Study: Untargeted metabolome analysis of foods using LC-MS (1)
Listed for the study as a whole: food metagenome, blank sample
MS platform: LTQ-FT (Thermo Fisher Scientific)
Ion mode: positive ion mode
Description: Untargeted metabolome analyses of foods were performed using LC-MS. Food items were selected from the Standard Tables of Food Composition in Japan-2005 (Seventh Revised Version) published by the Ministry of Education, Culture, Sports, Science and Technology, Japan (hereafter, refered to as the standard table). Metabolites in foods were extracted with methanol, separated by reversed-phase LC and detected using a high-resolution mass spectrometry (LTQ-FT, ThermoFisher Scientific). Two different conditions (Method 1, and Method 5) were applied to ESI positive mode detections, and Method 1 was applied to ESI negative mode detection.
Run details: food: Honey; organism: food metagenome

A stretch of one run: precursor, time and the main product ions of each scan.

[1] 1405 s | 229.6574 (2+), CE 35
strong (>30%): 274.2569 184.9596
medium (5-30%): 157.0813
weak (<5%): 387.5856 211.0453 174.9944

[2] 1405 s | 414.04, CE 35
strong (>30%): 396.0241 324.0238
medium (5-30%): 405.1205 396.7241 395.2668 294.1559
weak (<5%): 387.4429 378.0477 353.8712 345.2735 333.3864 250.2372 234.2558 230.8217

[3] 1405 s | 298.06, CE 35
strong (>30%): 288.9459 279.8983 207.9956
medium (5-30%): 162.8577
weak (<5%): 280.7696 262.0941 244.0906 242.7498 235.0838 232.2654 199.0441 165.9762 151.9729 144.8412

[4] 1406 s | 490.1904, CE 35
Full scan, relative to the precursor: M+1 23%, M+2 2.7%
strong (>30%): 473.2895
medium (5-30%): 472.4738 311.2189
weak (<5%): 455.2399 454.3213 329.1606 328.2708 310.1028 166.1089

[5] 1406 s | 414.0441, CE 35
strong (>30%): 396.2892 323.9708
medium (5-30%): 395.4282 294.1246
weak (<5%): 405.1671 394.1181 378.3762 365.9884 353.2933 347.8237 306.0262 292.3398 251.0950 235.9557

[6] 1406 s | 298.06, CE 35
strong (>30%): 289.0157 279.8851 208.0497
medium (5-30%): 262.1916 199.0622 162.9082 144.8201
weak (<5%): 290.2578 249.8850 238.0612 235.0705 172.0385 165.8604 152.1598

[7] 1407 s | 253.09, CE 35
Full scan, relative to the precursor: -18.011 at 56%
strong (>30%): 234.9739 216.9477
medium (5-30%): 234.2869 225.1093 207.0186 198.9904 192.9228 188.9072 126.9656 119.9778
weak (<5%): 191.2043 180.9603 161.9878 151.0668

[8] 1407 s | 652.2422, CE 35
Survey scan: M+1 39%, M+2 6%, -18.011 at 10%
strong (>30%): 635.3295
medium (5-30%): 617.2034 473.1531 472.2431
weak (<5%): 641.2726 633.8610 599.4126 491.2306 490.1207 489.4187 329.1656 311.2223 310.1222 291.9929

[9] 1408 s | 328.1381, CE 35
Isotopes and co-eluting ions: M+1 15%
strong (>30%): 310.1068
medium (5-30%): 292.2003
weak (<5%): 119.9572

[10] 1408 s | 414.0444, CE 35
strong (>30%): 395.4146 324.0140
medium (5-30%): 396.1927 356.3095 294.0329 236.0064
weak (<5%): 387.3620 384.2619 372.4323 367.1609 300.9625 288.3185 232.2423 175.1935

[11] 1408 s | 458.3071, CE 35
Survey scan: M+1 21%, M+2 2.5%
strong (>30%): 441.3958 440.6588 257.1559 175.1193
medium (5-30%): 442.3611 424.4634 423.3635 284.0117 274.3049 258.2193 239.1331 184.9386 157.9886 142.1516

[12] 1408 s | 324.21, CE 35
strong (>30%): 268.1569
medium (5-30%): 306.1218 288.1894
weak (<5%): 289.1917 278.2711 250.0980 246.2153 224.1329 212.1644

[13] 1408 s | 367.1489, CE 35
strong (>30%): 349.0860 205.0690
medium (5-30%): 357.8772 350.1600 331.2147 313.0189 276.0111 271.1819 247.1555 229.2883 188.1209
weak (<5%): 301.0851 258.2192 157.1710

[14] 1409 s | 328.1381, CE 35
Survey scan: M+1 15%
strong (>30%): 310.1401
medium (5-30%): 292.2132
weak (<5%): 119.9769

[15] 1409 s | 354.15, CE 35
strong (>30%): 234.1405 216.2196
medium (5-30%): 345.2509 336.2619 308.1305 235.1440 192.1277
weak (<5%): 324.2263 319.2218 300.0620 248.1261 188.1527 175.2232 170.0416

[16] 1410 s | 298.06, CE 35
strong (>30%): 288.8734 280.1425 207.7882
medium (5-30%): 279.3260 262.2200 261.0883 252.0923 166.1200 162.9093
weak (<5%): 281.0797 270.2540 263.1235 236.0916 152.0600

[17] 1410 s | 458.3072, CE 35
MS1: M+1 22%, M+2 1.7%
strong (>30%): 441.3947 257.1262 175.0499
medium (5-30%): 446.8080 442.4261 424.3917 423.3259 284.0388 274.2195 258.2460 239.1917 184.9421 158.1041 142.0946

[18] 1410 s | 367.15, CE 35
strong (>30%): 349.1164 205.1080
medium (5-30%): 357.8268 350.2659 331.0833 247.1097 229.2705 188.0691
weak (<5%): 321.2041 313.3207 307.1880 301.1041 276.8566 271.1501

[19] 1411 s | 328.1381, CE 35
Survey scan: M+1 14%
strong (>30%): 310.1433
medium (5-30%): 292.1897
weak (<5%): 274.2203

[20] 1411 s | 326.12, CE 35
strong (>30%): 308.2361 289.8600 269.2164
medium (5-30%): 272.0669 268.1239 259.8036 253.9639 182.0713 163.9255
weak (<5%): 291.1039 270.1288 236.0208 193.1594 145.9409

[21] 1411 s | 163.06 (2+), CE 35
strong (>30%): 145.0106 116.8696
medium (5-30%): 134.8302 126.9568 114.8036 106.8636
weak (<5%): 117.8439 109.0497 102.8125 98.9277 96.8887 90.9816 84.9011

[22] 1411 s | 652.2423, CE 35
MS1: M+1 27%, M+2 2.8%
strong (>30%): 635.3587
medium (5-30%): 634.5291 617.1944 491.3547 473.2692
weak (<5%): 644.4233 599.4688 569.6298 518.4056 490.2678 472.1975 454.3594 311.1712 310.3143

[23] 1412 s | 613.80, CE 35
strong (>30%): 596.4168 560.8051 559.1547 549.2831 524.4571 382.8435
medium (5-30%): 594.8667 568.3134 452.3679 416.1741 358.2476 258.0932

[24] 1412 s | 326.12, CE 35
strong (>30%): 308.1236 290.0120 289.3599 269.1577
medium (5-30%): 271.9267 270.2678 268.0602 259.9876 259.1569 254.0481 236.0161 163.8613 162.9594
weak (<5%): 248.1201

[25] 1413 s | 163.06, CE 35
strong (>30%): 144.9768 116.9900
medium (5-30%): 134.9386 126.9090 115.0061
weak (<5%): 143.8129 142.9500 118.0201 107.0136 103.1355 99.0204

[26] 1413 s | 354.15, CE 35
strong (>30%): 234.1994
medium (5-30%): 336.2269 306.1923 264.1982 235.2294 216.1169
weak (<5%): 308.0906 290.2875 277.0682 253.8981 199.1009 191.1169 188.1731 183.1036

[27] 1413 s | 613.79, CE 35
strong (>30%): 596.3336 595.4833 578.5899 571.4096 560.0780 532.8251 451.3283
medium (5-30%): 559.1713 488.1995 478.6791 434.4831 432.4189 415.3649 387.1008

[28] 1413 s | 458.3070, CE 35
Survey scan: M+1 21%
strong (>30%): 442.3308 441.3585 257.2249 175.0957
medium (5-30%): 424.4007 423.4086 284.2040 274.2526 258.2357 239.1749 229.1413 185.0653 157.0443 142.0793

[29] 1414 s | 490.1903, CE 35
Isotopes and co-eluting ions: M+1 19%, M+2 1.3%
strong (>30%): 472.2266
medium (5-30%): 310.1237
weak (<5%): 454.0281 328.2138 166.0052

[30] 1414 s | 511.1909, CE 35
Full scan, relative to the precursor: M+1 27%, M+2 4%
strong (>30%): 493.3054
medium (5-30%): 330.9819
weak (<5%): 475.3035 457.0640 377.1107 349.3280 292.1586

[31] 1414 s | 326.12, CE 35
strong (>30%): 308.0729 290.0092 271.9649 269.0655
medium (5-30%): 270.2622 254.0029 235.9954 163.8281
weak (<5%): 317.3429 298.2552 291.2076 225.1551 202.0032 184.9115

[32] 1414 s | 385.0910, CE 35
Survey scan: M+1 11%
strong (>30%): 366.9958 349.0857 325.0079 294.9180 276.9890
medium (5-30%): 337.0267 307.1298 265.0722 259.0248
weak (<5%): 368.3853 331.0022 300.9595 289.1991 223.1704

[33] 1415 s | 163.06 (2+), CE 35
strong (>30%): 144.9679 116.9614
medium (5-30%): 134.9720 126.9157 114.8893
weak (<5%): 134.3592 117.9534 108.8812 107.0009 98.8691 96.7883 89.0574 84.9072 80.7446

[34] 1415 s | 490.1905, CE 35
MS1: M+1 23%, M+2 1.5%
strong (>30%): 472.1877
medium (5-30%): 310.2467
weak (<5%): 454.2385 328.1779 166.0711

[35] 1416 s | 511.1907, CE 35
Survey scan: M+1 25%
strong (>30%): 493.1801
weak (<5%): 475.3143 457.3141 349.1447 331.2147 292.2147

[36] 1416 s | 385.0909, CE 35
strong (>30%): 366.9719 349.0203 325.0062 294.9420 276.9391
medium (5-30%): 336.9954 306.9875 259.0626
weak (<5%): 375.9253 368.3906 331.0429 318.9196 289.0020 264.9806

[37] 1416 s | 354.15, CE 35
strong (>30%): 234.1732
medium (5-30%): 336.3254 235.2211 216.0795
weak (<5%): 308.1457 264.0237 259.2384 248.1885 241.9080 188.1366 176.0957 175.1269 158.8766 133.9042

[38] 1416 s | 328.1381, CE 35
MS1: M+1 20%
strong (>30%): 311.2034
medium (5-30%): 293.1429
weak (<5%): 269.1134 252.9927 251.0049 238.7935

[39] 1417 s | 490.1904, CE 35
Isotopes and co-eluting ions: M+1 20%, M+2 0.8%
strong (>30%): 472.1884
medium (5-30%): 310.2240
weak (<5%): 454.2438 328.1290 292.1317 166.0356

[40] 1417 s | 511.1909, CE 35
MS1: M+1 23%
strong (>30%): 493.2089
medium (5-30%): 331.2935
weak (<5%): 475.2369

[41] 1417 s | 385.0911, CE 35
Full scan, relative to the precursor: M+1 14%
strong (>30%): 367.1502 349.1458 325.1018 294.9280 277.0237
medium (5-30%): 366.4537 331.0138 259.0228
weak (<5%): 376.3371 337.0594 319.0377 307.1621 289.1990 264.9799

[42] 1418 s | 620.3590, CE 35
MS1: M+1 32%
strong (>30%): 602.3296 584.4911 500.4283
medium (5-30%): 603.7277 585.4866 554.2217 549.4214 524.4341 501.1093 458.3793 362.0830 328.0804 265.2433
weak (<5%): 255.0252

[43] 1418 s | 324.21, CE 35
strong (>30%): 268.1406
medium (5-30%): 306.2054
weak (<5%): 307.1934 289.1226 282.2115 250.2928 223.0199 221.8469 219.1138 212.1037 208.8402 205.1358 198.0764 180.0839

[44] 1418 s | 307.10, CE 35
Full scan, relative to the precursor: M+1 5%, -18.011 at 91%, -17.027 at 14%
strong (>30%): 289.0259 271.1003
medium (5-30%): 261.0346 258.7258 253.0351 243.2248 241.0716 229.0444 222.9069 211.0702 145.0016
weak (<5%): 279.1802 181.0003 162.9625

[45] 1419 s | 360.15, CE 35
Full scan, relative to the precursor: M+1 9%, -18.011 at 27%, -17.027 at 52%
strong (>30%): 342.1656 325.0129
medium (5-30%): 351.8134 315.0872 288.9457
weak (<5%): 342.9682 295.6960 264.2872 248.1364 192.9011 145.0410

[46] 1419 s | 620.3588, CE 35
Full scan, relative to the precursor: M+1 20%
strong (>30%): 584.5422 500.4025 458.4258
medium (5-30%): 602.4980 524.5064 501.5822 385.4677 328.1978
weak (<5%): 585.4019 530.3902 503.3291 483.3664 459.4604 260.2585

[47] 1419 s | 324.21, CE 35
strong (>30%): 268.1277
weak (<5%): 307.1422 306.1461 296.2354 288.0883 250.1258 246.2296 234.2621 228.0454 212.1607 180.0039

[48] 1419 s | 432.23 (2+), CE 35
strong (>30%): 423.2651 414.2855 405.3336 390.3307
medium (5-30%): 517.4067 396.3224 351.3949
weak (<5%): 416.0354 414.9341 413.6425 412.5815 406.1420 397.4037 341.6987

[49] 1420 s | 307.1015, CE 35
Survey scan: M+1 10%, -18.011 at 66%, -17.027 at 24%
strong (>30%): 288.9903 271.2086
medium (5-30%): 279.0626 261.0380 258.8117 252.9118 241.0219 229.0083 210.8889 145.0298 126.9862
weak (<5%): 242.9492 234.7448 162.8356

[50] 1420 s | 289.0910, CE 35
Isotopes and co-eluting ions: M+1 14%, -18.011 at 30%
strong (>30%): 271.0272
medium (5-30%): 280.0797 261.0377 253.0111 242.9394 223.0042 210.9103 208.0551 199.0655 169.0738 144.9590 126.9583
weak (<5%): 228.9669 193.0313

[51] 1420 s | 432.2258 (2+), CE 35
strong (>30%): 423.2337 414.2832 405.2925 390.2865
weak (<5%): 517.5535 416.6983 415.4831 396.4272 395.7299 391.2102 351.3549 300.2024

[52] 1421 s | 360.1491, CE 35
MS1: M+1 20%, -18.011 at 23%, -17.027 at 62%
strong (>30%): 325.0061
medium (5-30%): 342.9978 342.1054 332.1880 324.1599
weak (<5%): 341.1711 331.0563 300.2826 269.7753 259.0369 198.0321 180.0574 179.0608

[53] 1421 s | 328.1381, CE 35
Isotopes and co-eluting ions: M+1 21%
strong (>30%): 311.1031
medium (5-30%): 293.2173
weak (<5%): 317.1080 269.1107 250.9773 238.9574

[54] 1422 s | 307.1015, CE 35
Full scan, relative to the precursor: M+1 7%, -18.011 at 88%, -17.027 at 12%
strong (>30%): 289.0302 271.0718
medium (5-30%): 279.2077 261.0076 258.9647 253.2209 240.9373 211.0256 180.9336 144.9407
weak (<5%): 247.1259 246.2172 235.0762 198.8775

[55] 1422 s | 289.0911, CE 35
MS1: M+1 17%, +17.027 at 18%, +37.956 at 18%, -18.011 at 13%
strong (>30%): 280.0294 271.0336 253.0203
medium (5-30%): 243.0471 235.0651 225.1642 223.0150 207.9701 200.0452 199.0235 181.0609 169.0538 144.9221 126.9529

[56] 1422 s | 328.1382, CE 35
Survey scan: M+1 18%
strong (>30%): 311.2118
medium (5-30%): 293.0439
weak (<5%): 320.2447 282.8351 269.1597 253.0602 119.9865

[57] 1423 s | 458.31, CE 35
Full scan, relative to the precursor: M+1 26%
strong (>30%): 441.3730 440.2635 257.2189 175.1811
medium (5-30%): 423.3388 422.3461 415.9082 284.1040 238.9843 229.0785 214.1156 184.8865 158.1050 142.0685

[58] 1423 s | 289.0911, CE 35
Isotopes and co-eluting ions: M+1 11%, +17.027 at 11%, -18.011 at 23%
strong (>30%): 280.0592 271.0978 253.0357 126.9471
medium (5-30%): 244.0880 242.9336 228.9677 223.2331 211.1082 208.0135 200.0581 199.0549 169.0606 162.9365

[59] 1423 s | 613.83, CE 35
strong (>30%): 604.9117 596.2973 595.3956 564.9555 484.3358 434.3060 433.2001
medium (5-30%): 560.4608 554.1104 465.7922 452.3474 451.3197 314.2924 284.9025

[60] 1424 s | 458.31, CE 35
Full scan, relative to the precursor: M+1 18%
strong (>30%): 441.3061 440.2301 257.1729 175.0911
medium (5-30%): 449.0480 423.3959 422.3399 416.1690 284.1699 278.1816 274.2284 239.0187 184.9921 157.0852
